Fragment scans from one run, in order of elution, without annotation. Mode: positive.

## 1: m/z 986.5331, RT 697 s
<pre>
ion 146.9837: 11
ion 158.9643: 9
ion 226.9493: 100
ion 294.9353: 11
ion 723.5026: 23
ion 724.5101: 8
ion 782.5671: 58
ion 783.5830: 29
ion 849.6661: 8
ion 849.7061: 12
</pre>

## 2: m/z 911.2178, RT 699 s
<pre>
ion 225.0482: 12
ion 239.0959: 17
ion 299.0605: 25
ion 300.0628: 14
ion 355.0656: 25
ion 356.0569: 17
ion 359.0270: 14
ion 360.0110: 14
ion 431.0849: 12
ion 911.2155: 100
</pre>

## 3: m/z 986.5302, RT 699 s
<pre>
ion 146.9775: 17
ion 158.9633: 27
ion 226.9503: 100
ion 294.9429: 11
ion 599.5046: 17
ion 644.5972: 13
ion 723.4780: 23
ion 782.5770: 56
ion 783.5669: 27
ion 849.7023: 10
</pre>

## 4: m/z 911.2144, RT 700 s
<pre>
ion 239.0956: 26
ion 299.0602: 15
ion 355.0645: 13
ion 356.0713: 12
ion 357.0704: 12
ion 359.0250: 12
ion 361.0162: 11
ion 429.0845: 11
ion 431.0785: 12
ion 911.2122: 100
</pre>

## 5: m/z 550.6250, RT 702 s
<pre>
ion 297.2902: 5
ion 298.3496: 8
ion 550.6277: 100
</pre>

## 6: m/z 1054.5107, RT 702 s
<pre>
ion 146.9800: 16
ion 158.9622: 30
ion 226.9495: 100
ion 227.9537: 12
ion 362.9247: 10
ion 599.5135: 11
ion 723.5078: 17
ion 724.4852: 10
ion 782.5652: 58
ion 783.5663: 29
</pre>

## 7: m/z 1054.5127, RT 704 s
<pre>
ion 146.9802: 16
ion 158.9610: 18
ion 226.9115: 10
ion 226.9507: 52
ion 227.9455: 9
ion 600.5022: 8
ion 723.4994: 21
ion 782.5629: 100
ion 783.5641: 42
ion 784.5804: 8
</pre>

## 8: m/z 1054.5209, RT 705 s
<pre>
ion 146.9782: 20
ion 158.9629: 12
ion 226.9515: 85
ion 294.9484: 11
ion 599.4755: 11
ion 723.4875: 26
ion 724.4988: 15
ion 782.4075: 15
ion 782.5607: 100
ion 783.5737: 31
</pre>

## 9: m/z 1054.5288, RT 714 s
<pre>
ion 146.9840: 17
ion 158.9659: 19
ion 226.9527: 26
ion 599.5026: 18
ion 723.4936: 26
ion 724.5095: 18
ion 782.4207: 10
ion 782.5697: 100
ion 783.5729: 42
ion 784.5758: 12
</pre>

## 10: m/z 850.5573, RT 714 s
<pre>
ion 146.9805: 100
ion 577.5193: 26
ion 578.5212: 13
ion 599.5052: 46
ion 600.5013: 22
ion 723.4937: 57
ion 724.5026: 24
ion 782.5671: 96
ion 783.5693: 42
ion 784.5780: 10
</pre>

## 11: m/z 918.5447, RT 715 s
<pre>
ion 146.9807: 61
ion 226.9518: 16
ion 599.5048: 24
ion 600.5121: 18
ion 723.4969: 54
ion 724.5031: 25
ion 782.5658: 100
ion 783.5720: 44
ion 784.5435: 12
ion 784.5804: 11
</pre>

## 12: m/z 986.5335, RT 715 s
<pre>
ion 146.9784: 29
ion 226.9517: 14
ion 599.4962: 15
ion 723.4329: 12
ion 723.4872: 29
ion 724.5043: 19
ion 782.4913: 35
ion 782.5700: 100
ion 783.5781: 61
ion 784.5822: 24
</pre>

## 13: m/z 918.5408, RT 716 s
<pre>
ion 146.9793: 52
ion 577.5083: 12
ion 599.5001: 45
ion 600.5081: 19
ion 723.4979: 37
ion 724.4968: 18
ion 782.5657: 100
ion 783.5601: 39
ion 784.5708: 11
ion 849.6794: 11
</pre>

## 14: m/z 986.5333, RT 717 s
<pre>
ion 146.9797: 33
ion 158.9609: 9
ion 226.9461: 19
ion 599.5060: 19
ion 723.4882: 28
ion 724.4979: 16
ion 782.5609: 100
ion 783.4748: 9
ion 783.5659: 52
ion 784.5791: 12
</pre>

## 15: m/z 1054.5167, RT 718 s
<pre>
ion 146.9822: 16
ion 158.9660: 9
ion 226.9523: 29
ion 599.4997: 13
ion 723.4783: 18
ion 724.4849: 6
ion 782.5707: 100
ion 783.5731: 46
ion 784.5737: 11
ion 850.5561: 11
</pre>

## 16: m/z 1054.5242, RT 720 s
<pre>
ion 146.9828: 21
ion 158.9655: 8
ion 226.9582: 18
ion 599.4917: 14
ion 600.4908: 9
ion 723.4718: 30
ion 724.4860: 15
ion 782.5748: 100
ion 783.5732: 55
ion 784.5920: 14
</pre>

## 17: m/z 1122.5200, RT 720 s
<pre>
ion 146.9841: 15
ion 158.9608: 11
ion 226.9511: 39
ion 294.9370: 12
ion 723.5081: 13
ion 724.5168: 10
ion 782.5713: 100
ion 783.5112: 11
ion 783.5791: 46
ion 850.5656: 8
</pre>

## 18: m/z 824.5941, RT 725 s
<pre>
ion 146.9810: 17
ion 573.4924: 6
ion 688.6218: 100
ion 689.5190: 7
ion 689.6250: 55
ion 690.6210: 14
ion 697.4370: 7
ion 756.4934: 6
ion 756.5538: 14
ion 757.5731: 8
</pre>

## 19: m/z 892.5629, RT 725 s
<pre>
ion 146.9563: 7
ion 146.9803: 24
ion 158.9612: 100
ion 226.9480: 96
ion 573.4698: 9
ion 688.6105: 23
ion 689.6181: 16
ion 697.4741: 12
ion 756.5419: 29
ion 757.5613: 12
</pre>

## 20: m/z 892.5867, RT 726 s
<pre>
ion 146.9795: 46
ion 158.9638: 83
ion 226.9510: 100
ion 319.2300: 14
ion 688.6173: 46
ion 689.6131: 12
ion 697.4665: 15
ion 754.5075: 9
ion 756.5543: 22
ion 782.5584: 9
</pre>

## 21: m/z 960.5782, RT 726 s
<pre>
ion 146.9783: 15
ion 158.9663: 27
ion 226.9516: 100
ion 294.9412: 11
ion 688.6291: 8
ion 689.6285: 7
ion 754.5566: 8
ion 756.5546: 28
ion 757.5563: 11
ion 782.5670: 7
</pre>

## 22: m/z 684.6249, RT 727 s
<pre>
ion 216.9178: 6
ion 218.9219: 6
ion 684.6199: 100
</pre>

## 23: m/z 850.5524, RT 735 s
<pre>
ion 146.9796: 74
ion 577.5179: 21
ion 578.5216: 9
ion 599.4990: 42
ion 600.5031: 18
ion 723.4899: 55
ion 724.4951: 19
ion 782.5652: 100
ion 783.5680: 44
ion 784.5732: 12
</pre>

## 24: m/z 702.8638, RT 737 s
<pre>
ion 158.9613: 18
ion 184.0728: 38
ion 226.9497: 100
ion 227.9548: 4
ion 294.9345: 3
ion 362.9219: 11
ion 430.9149: 4
</pre>

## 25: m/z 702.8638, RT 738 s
<pre>
ion 158.9616: 29
ion 184.0707: 55
ion 185.0753: 5
ion 226.9502: 100
ion 227.9518: 4
ion 228.9479: 2
ion 294.9384: 8
ion 339.2866: 2
ion 362.9247: 10
ion 430.9162: 5
</pre>

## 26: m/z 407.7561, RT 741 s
<pre>
ion 163.0156: 32
ion 181.0218: 29
ion 184.0670: 37
ion 256.0060: 19
ion 335.1536: 17
ion 337.1830: 32
ion 353.1796: 21
ion 354.1878: 19
ion 355.1915: 100
ion 356.1968: 37
</pre>

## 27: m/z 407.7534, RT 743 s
<pre>
ion 163.0143: 52
ion 181.0238: 19
ion 184.0675: 38
ion 185.0068: 20
ion 189.0003: 22
ion 327.1603: 23
ion 335.1675: 37
ion 337.1799: 25
ion 353.1798: 21
ion 355.1916: 100
</pre>

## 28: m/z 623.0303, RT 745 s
<pre>
ion 393.9660: 25
ion 413.9742: 14
ion 415.9680: 17
ion 455.9808: 21
ion 475.9877: 23
ion 477.9865: 41
ion 540.0070: 100
ion 541.0165: 11
ion 558.0124: 26
ion 623.0321: 94
</pre>

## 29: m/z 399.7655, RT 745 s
<pre>
ion 124.9968: 17
ion 133.9704: 13
ion 163.0141: 17
ion 184.0678: 19
ion 313.1981: 13
ion 331.2095: 20
ion 339.2190: 100
ion 340.2215: 15
ion 357.2049: 17
ion 357.2333: 23
</pre>

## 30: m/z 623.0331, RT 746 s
<pre>
ion 393.9688: 29
ion 413.9757: 16
ion 415.9717: 16
ion 455.9839: 20
ion 475.9895: 17
ion 477.9875: 32
ion 540.0063: 100
ion 541.0029: 12
ion 558.0168: 35
ion 623.0312: 83
</pre>

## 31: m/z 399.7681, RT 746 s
<pre>
ion 133.9695: 15
ion 163.0164: 14
ion 181.0189: 10
ion 184.0720: 8
ion 311.2971: 11
ion 321.2102: 8
ion 331.2066: 15
ion 339.2156: 100
ion 340.2238: 13
ion 357.2312: 47
</pre>

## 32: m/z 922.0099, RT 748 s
<pre>
ion 95.0827: 5
ion 184.0789: 5
ion 301.1045: 12
ion 301.1413: 52
ion 303.1535: 5
ion 723.4767: 4
ion 782.5285: 5
ion 783.5513: 4
ion 818.7018: 5
ion 922.0068: 100
</pre>

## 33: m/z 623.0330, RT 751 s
<pre>
ion 393.9730: 28
ion 413.9765: 15
ion 415.9739: 13
ion 455.9814: 19
ion 475.9916: 22
ion 477.9894: 36
ion 540.0068: 100
ion 541.0135: 13
ion 558.0167: 33
ion 623.0303: 89
</pre>

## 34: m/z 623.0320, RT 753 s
<pre>
ion 393.9695: 23
ion 413.9756: 13
ion 415.9748: 16
ion 455.9802: 17
ion 475.9901: 24
ion 477.9907: 47
ion 540.0072: 91
ion 541.0104: 14
ion 558.0193: 27
ion 623.0310: 100
</pre>

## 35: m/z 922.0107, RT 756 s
<pre>
ion 301.0764: 4
ion 301.1420: 34
ion 302.1440: 6
ion 316.8860: 3
ion 566.4901: 3
ion 621.9972: 3
ion 622.0347: 5
ion 677.9891: 7
ion 789.9952: 5
ion 922.0139: 100
</pre>

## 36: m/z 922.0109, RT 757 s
<pre>
ion 301.1396: 39
ion 302.1537: 9
ion 443.0001: 3
ion 569.2897: 2
ion 622.0209: 4
ion 687.2291: 2
ion 707.3309: 2
ion 789.9708: 3
ion 914.7798: 3
ion 922.0155: 100
</pre>

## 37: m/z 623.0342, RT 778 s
<pre>
ion 331.9525: 14
ion 393.9694: 23
ion 413.9751: 13
ion 415.9728: 14
ion 455.9867: 16
ion 475.9929: 20
ion 477.9892: 34
ion 540.0072: 100
ion 558.0172: 32
ion 623.0330: 87
</pre>

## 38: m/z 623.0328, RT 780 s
<pre>
ion 393.9712: 24
ion 413.9771: 15
ion 415.9714: 17
ion 455.9890: 25
ion 475.9939: 25
ion 477.9901: 39
ion 540.0062: 100
ion 541.0072: 17
ion 558.0167: 34
ion 623.0321: 99
</pre>

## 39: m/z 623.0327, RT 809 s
<pre>
ion 331.9545: 14
ion 393.9698: 23
ion 413.9775: 16
ion 415.9754: 14
ion 455.9865: 24
ion 475.9933: 27
ion 477.9885: 47
ion 540.0063: 100
ion 558.0154: 35
ion 623.0312: 97
</pre>

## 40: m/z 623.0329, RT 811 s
<pre>
ion 331.9525: 15
ion 393.9695: 24
ion 413.9769: 16
ion 415.9736: 15
ion 455.9870: 21
ion 475.9941: 22
ion 477.9893: 42
ion 540.0050: 100
ion 558.0153: 35
ion 623.0333: 99
</pre>

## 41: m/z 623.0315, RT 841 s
<pre>
ion 393.9700: 22
ion 413.9756: 16
ion 415.9720: 17
ion 455.9885: 21
ion 475.9941: 23
ion 477.9902: 42
ion 540.0062: 100
ion 541.0115: 16
ion 558.0164: 33
ion 623.0314: 95
</pre>

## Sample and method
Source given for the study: animalia
Acquired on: maXis
Preparation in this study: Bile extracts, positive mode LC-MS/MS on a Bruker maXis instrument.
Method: positive mode LC-MS/MS, maXis
Material: bile
Title: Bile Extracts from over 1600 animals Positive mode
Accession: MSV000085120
